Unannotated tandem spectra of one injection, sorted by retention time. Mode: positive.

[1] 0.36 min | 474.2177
up to 15%: m/z 145.0479 133.1053 163.0581 132.0768 97.0251 85.0267
over 15%: m/z 132.1009 86.0956

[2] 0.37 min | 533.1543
up to 15%: m/z 344.0886 182.0325 363.1017 279.0446 261.0280 251.0585 381.0756 323.0778 332.0840 354.0969 161.0282 363.0569 322.0547 209.0466 293.0683 273.0703
over 15%: m/z 362.0970 191.0385 272.0648 353.0907 200.0443 281.0703 263.0593 321.0504

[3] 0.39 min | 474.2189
up to 15%: m/z 163.0640 133.1028 134.0476 127.0373 181.0227 134.1110 219.0153 90.0529 133.0608
over 15%: m/z 132.1015 86.0952 145.0489

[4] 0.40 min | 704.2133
up to 15%: m/z 163.0597 366.1086 353.0917 325.1129 145.0491
over 15%: m/z 365.1054 362.0971

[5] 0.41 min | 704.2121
up to 15%: m/z 163.0590 366.1079 325.1115 353.0912 145.0488 272.0641
over 15%: m/z 365.1050 362.0968

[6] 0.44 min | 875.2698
up to 15%: m/z 533.1526 363.0996 533.6545 353.0941
over 15%: m/z 362.0961

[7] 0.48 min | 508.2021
up to 15%: m/z 365.1050 121.0838 167.0885 131.0499 149.0593 103.0526
over 15%: m/z 120.0799 166.0858

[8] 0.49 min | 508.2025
up to 15%: m/z 365.1044 121.0842 167.0900 103.0529
over 15%: m/z 120.0800 166.0858

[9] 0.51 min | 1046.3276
up to 15%: m/z 325.1143 363.0956 343.1291 163.0586 534.1564
over 15%: m/z 362.0957 533.1544 533.6561 365.1055

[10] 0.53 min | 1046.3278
up to 15%: m/z 363.0947 163.0596 325.1121 534.1494
over 15%: m/z 362.0977 533.1550 533.6534 365.1048

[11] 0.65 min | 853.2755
up to 15%: m/z 366.1405 512.1753 321.0469 168.0645 435.1215 513.1647 600.1744 513.2042 393.0794 483.1078
over 15%: m/z 511.1647 204.0849 365.1059

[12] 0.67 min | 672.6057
up to 15%: m/z 354.0919 261.0266 321.0576 263.0523 323.0802 479.0446 279.0396 252.0678 453.0595 257.0594 209.0490 370.0286 274.0558 622.0222 381.0728 330.1212 459.5424 273.0744 440.0398 359.0112
over 15%: m/z 362.0964 281.0675 272.0622 353.0948 191.0383 200.0483 365.1013 363.1109

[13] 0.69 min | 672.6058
up to 15%: m/z 281.0721 321.0461 200.0485 365.1080 263.0544 344.0887 363.0999 261.0360 332.0869 622.0275 97.0300 302.0739 405.0607 401.0408 305.0702 483.1000 375.0736 267.0342 352.0067 251.0681 254.0536 219.0121 323.0738 449.9645
over 15%: m/z 362.0962 353.0886 191.0370 272.0642

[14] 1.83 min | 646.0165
up to 15%: m/z 622.0344 156.9206 504.9581 232.9939 381.9111 404.4057 602.0292
over 15%: m/z 644.0090

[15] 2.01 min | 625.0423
up to 15%: m/z 477.9893 558.0148 475.9929 393.9706 415.9744
over 15%: m/z 622.0289 623.0315 540.0081

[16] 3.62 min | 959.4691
up to 15%: m/z 287.1757 189.1227 715.9918 672.3041 805.5520 227.1183 858.3950 826.6279 331.0141 556.7832 125.0925 475.7509 858.9201 271.1048 171.0750 755.6772 898.7372 337.1172 621.2670 86.0989 533.7983 803.5242 427.2318 908.4996 260.1000
over 15%: m/z 286.1776 211.1431 183.1511

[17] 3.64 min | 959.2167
up to 15%: m/z 211.1441 86.0942 729.3536 189.1201 754.3007 287.1830 712.3102 644.2932 858.9330 159.1154 772.1713 787.3822 672.3229 494.2327 787.8591 880.4529 477.9485 911.9259 632.3123 585.3494 644.9574 385.2371 721.6483 727.4387 143.1176 699.4389
over 15%: m/z 286.1748 183.1485

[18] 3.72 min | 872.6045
up to 15%: m/z 183.1541 287.1836 201.0918 386.2407 244.0972 313.2014 385.2520 371.2257 670.6304 245.1024 521.7758 532.0291 129.0988 185.1351 522.7980 551.2556 679.9833 679.4064 812.6618 351.2146 479.3578 681.3461 841.6103 217.0902
over 15%: m/z 286.1762 157.1316 211.1455 622.0346

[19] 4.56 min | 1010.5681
over 15%: m/z 325.1863 169.1336 197.1281 862.4786 572.3257 280.1668 396.2255 211.1438 509.3065 205.1174 729.4017 622.3887 252.1093 691.3519 426.2357 792.4902 448.2365 863.4845 143.1186 230.1138 456.2771 572.8353 268.1685 183.1490 735.4738 298.1731 939.5359 243.1073

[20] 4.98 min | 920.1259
up to 15%: m/z 305.1621 697.3740 437.2558 581.2950 309.1594 205.1145 197.1269 227.1232
over 15%: m/z 226.1185 183.1493 211.1442 198.1242 354.1776 323.1738 511.2859 624.3682 325.1877 110.0691 101.0704 129.1015 327.1640 217.1322 625.3664 226.1579 453.2489 436.2573 452.2874 598.2969

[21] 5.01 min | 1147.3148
up to 15%: m/z 397.2277 227.1187 509.2985 110.0713 115.0873 1143.6573 245.1324 205.1186 396.2198 648.4323 325.1830 409.2722 625.3811 1059.6176 507.2267
over 15%: m/z 226.1164 211.1439 183.1480 436.2558 198.1249 598.2980 197.1278 624.3664 323.1731 239.1105 511.2896 905.4904 785.4665

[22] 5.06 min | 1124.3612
up to 15%: m/z 1059.6107 157.0629 777.4741 436.2710 1060.6130 624.3669 762.4212 310.2113 171.1159 344.1971 697.3661 327.1646 242.1549 889.5694 299.1712 214.1513
over 15%: m/z 226.1175 211.1447 183.1479 470.2514 323.1765 198.1267 566.3300 572.3309 268.1716 453.2495 309.1550 862.4814

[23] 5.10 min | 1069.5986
up to 15%: m/z 1059.6119 440.2534 444.2426
over 15%: m/z 226.1182 183.1484 211.1443 640.3748 436.2547 323.1712 354.1775 624.3721 640.8813 598.3004 198.1243 327.1671 309.1564 470.2444 697.3679 507.2228 893.4932 227.1200 1016.0731 339.2035 448.2306 484.7868 862.4833 212.1449 129.1015

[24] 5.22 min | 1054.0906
up to 15%: m/z 298.1811 261.1204 408.2578 729.4116 873.5494 598.2917 245.1279 129.1009 784.9507 453.2430
over 15%: m/z 226.1185 211.1438 436.2545 183.1492 203.1236 624.3694 323.1708 197.1283 169.1334 507.2256 511.2826 198.1220 110.0719 260.1046 327.1653 257.1287 339.2023 354.1735

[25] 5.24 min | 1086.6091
up to 15%: m/z 354.1811 625.3752 309.1553 325.1864 382.2182 507.2215 198.1215 1059.6154 1060.5724 227.1179
over 15%: m/z 226.1186 183.1522 381.2131 268.1304 211.1428 286.1439 624.3731 399.2244 436.2533 323.1724 511.2854 327.1665 453.2403 169.1330 339.2007 598.3076 371.2303 905.4949

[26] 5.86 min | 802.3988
up to 15%: m/z 556.3077 268.0564 152.0694 448.1259 466.1319 250.0473 108.0814 766.3710 767.3837
over 15%: m/z 337.2728 338.2778 220.0359

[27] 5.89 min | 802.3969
up to 15%: m/z 556.3021 250.0489 152.0686 122.0588 605.3309 350.1433 430.1135 170.0759 588.3217 276.0573 557.3024 110.0713 226.1205 268.0612 198.0524 221.0406 184.0737
over 15%: m/z 337.2724 220.0375 338.2739

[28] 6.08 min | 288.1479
up to 15%: m/z 229.1088 184.1137 248.1347 170.9628 174.0210 247.0918 189.0089 241.0841 281.0993 97.9890 190.0607 117.0027 212.9199 249.1144 226.8728 283.1396 158.9110 149.0938 198.1260 270.1238 141.0080 196.1237 188.1365 238.9052
over 15%: m/z 265.1311 247.1204 266.1333 211.1049

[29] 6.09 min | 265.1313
up to 15%: m/z 211.0982 248.1227 230.1195 211.1403 247.1866 242.9681 110.9797 186.9094
over 15%: m/z 265.1325 247.1217 229.1111

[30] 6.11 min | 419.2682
up to 15%: m/z 211.1002 283.1426 266.1354 248.1257 230.1139
over 15%: m/z 265.1321 247.1227 229.1121

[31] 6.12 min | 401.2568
up to 15%: m/z 211.1016 249.1564 283.1439 266.1380 248.1252
over 15%: m/z 265.1327 247.1212 229.1112

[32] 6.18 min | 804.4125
up to 15%: m/z 221.0363 250.0499 448.1314 286.0751 152.0682 558.3149 588.3237 327.6508 265.2479 738.2947 466.1358 350.1375 768.3823 268.0629
over 15%: m/z 339.2877 220.0362 340.2951

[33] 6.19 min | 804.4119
up to 15%: m/z 558.3170 250.0463 622.0349 804.4200 304.0856 559.3221 286.0648 341.2928 448.1206 269.0671 449.1351 296.1446 537.0835 188.0902 535.7047 95.0853 184.0769 354.0582 268.0703 337.2653 170.0836 580.9080 104.1216 644.9588 555.9797
over 15%: m/z 339.2887 220.0351 340.2906

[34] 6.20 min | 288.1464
up to 15%: m/z 188.1472 190.9638 274.0126 144.9760 229.1377 171.9829 256.7461 114.0624 141.0885 148.9875 173.0521 212.1012 172.9599 167.1390 253.0542 151.9743 200.1451 181.0246 137.1312 146.1041 108.9537 151.0264 146.0124
over 15%: m/z 265.1320 247.1221 283.1438 211.0985 229.1106

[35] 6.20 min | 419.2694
up to 15%: m/z 283.1410 211.0998 248.1250 190.9609 266.1362 355.2144 284.1479 230.1188 258.0012 245.1139 267.1332
over 15%: m/z 265.1324 247.1216 229.1138

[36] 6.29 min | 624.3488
up to 15%: m/z 540.0060 477.9908 558.0190 393.9684 455.9867 475.9949
over 15%: m/z 622.0284

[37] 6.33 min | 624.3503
up to 15%: m/z 540.0052 477.9882 558.0180 393.9695
over 15%: m/z 622.0291

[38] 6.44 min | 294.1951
up to 15%: m/z 112.0273 185.0354 98.9752 276.1602 109.0988 112.9881 118.9997 171.0127 183.1743 279.1512 137.0139 201.1879 240.1446 96.0892 277.1584 275.1143 111.0908 258.1446 134.9909 103.0622 153.0058
over 15%: m/z 275.1525 167.0227 257.1407 239.1303 131.0001 223.0489 149.0121

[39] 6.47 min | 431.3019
up to 15%: m/z 183.1735 276.1514 332.1879 294.6937 121.0326 204.1169 109.1027 185.0323 219.1953 114.0522 311.1736 313.1614 123.1130
over 15%: m/z 275.1519 223.0484 331.1788 349.1897 149.0126 167.0217 203.1104 293.1638 131.0023 112.0276 257.1447 294.1931 257.2109 350.1953 239.1310

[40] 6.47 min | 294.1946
up to 15%: m/z 131.0012 276.1554 185.0386 259.1414 95.0819 258.2165 81.0707 165.0045 133.1007 275.2526 234.8636 141.9994 275.2033 185.0716 208.9877 178.9269 258.1592 213.1133 150.0097 217.0714 135.1161 93.0816
over 15%: m/z 275.1519 167.0226 257.1390 149.0119 223.0512 239.1321

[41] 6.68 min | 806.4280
up to 15%: m/z 294.0736 543.3311 106.0658 770.4113 184.0790 188.0954 140.0690 398.0340 444.7248 563.5944 270.1714 627.3612 394.3925 572.1015 220.0345 804.3560 608.3788 152.9743 153.0720 684.9677 342.0996
over 15%: m/z 341.3064 560.3363 542.3252 561.3425 342.3063 152.0704 590.3433

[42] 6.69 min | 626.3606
up to 15%: m/z 541.0093 339.2911 622.0249 622.0609 234.0495 559.0231 457.9895 572.3267 188.0886 542.0106 333.9604 339.3227 456.9840 560.0193
over 15%: m/z 623.0308 624.0331

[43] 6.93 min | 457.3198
up to 15%: m/z 239.1325 276.1570 294.1669 277.1872 311.1728
over 15%: m/z 275.1528 293.1637 257.1419

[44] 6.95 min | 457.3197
up to 15%: m/z 239.1309 276.1555 294.1677 277.1862 311.1750 258.1442
over 15%: m/z 275.1534 293.1631 257.1419

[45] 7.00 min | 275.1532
up to 15%: m/z 240.1376 258.1488 175.0272 149.0202 217.0415 224.1491 218.1144 159.0330 179.0974 82.9787 141.0713 259.1700 239.2770 146.9956 243.0918 168.0108 255.0913 170.9909 197.1293 157.0159 231.0850 216.0692 214.1009 133.0330 207.1092
over 15%: m/z 275.1530 257.1429 239.1326

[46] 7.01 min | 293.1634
up to 15%: m/z 276.1584 258.1418 277.1580 123.1209
over 15%: m/z 275.1549 293.1629 257.1450 239.1339

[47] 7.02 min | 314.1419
up to 15%: m/z 276.1515 257.1391 239.1312 149.0605 105.0329 240.1423 311.1739 312.3239 149.0152 240.9008 309.1309 241.0502 148.9626 251.0809 237.1172 269.0759
over 15%: m/z 275.1527 293.1631

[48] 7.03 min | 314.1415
up to 15%: m/z 276.1580 149.0578 291.1238 269.0803 309.1375 257.1398 271.1028 292.1208 273.1171 253.0912 209.0713 179.0558 157.9456 201.0347 294.1643 290.1343 178.9951 272.0995 236.2079 259.1309 133.9780 111.1220 165.1313 116.9841 188.1499
over 15%: m/z 275.1524 293.1638 239.1282

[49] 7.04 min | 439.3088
up to 15%: m/z 239.1324 294.1657 276.1540 311.1791 258.1491 437.1883 285.1699 144.0090 201.1936 194.9871 267.2897
over 15%: m/z 275.1527 293.1626 257.1426

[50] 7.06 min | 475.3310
up to 15%: m/z 276.1542 257.1458 239.1329 294.1672 457.3125 293.1165 312.1721
over 15%: m/z 275.1531 293.1659

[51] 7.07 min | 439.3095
up to 15%: m/z 257.1430 311.1755 353.1946 399.7885 294.1660 258.1414 285.2477 220.2110 242.1071 293.2294 351.1815 109.0954 156.9878 401.1848 277.0223 242.1694 378.1774 224.9342 282.1125 211.0458 258.0099 317.1735 299.1589 314.2796
over 15%: m/z 275.1536 293.1646 276.1558 239.1326

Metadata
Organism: Homo sapiens
Instrument: maXis
Study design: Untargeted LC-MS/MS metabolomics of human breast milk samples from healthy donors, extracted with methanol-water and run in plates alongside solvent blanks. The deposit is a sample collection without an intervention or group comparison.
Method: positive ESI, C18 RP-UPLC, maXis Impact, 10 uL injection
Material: breast milk
Extract: methanol-water (4:1)
Clinical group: healthy
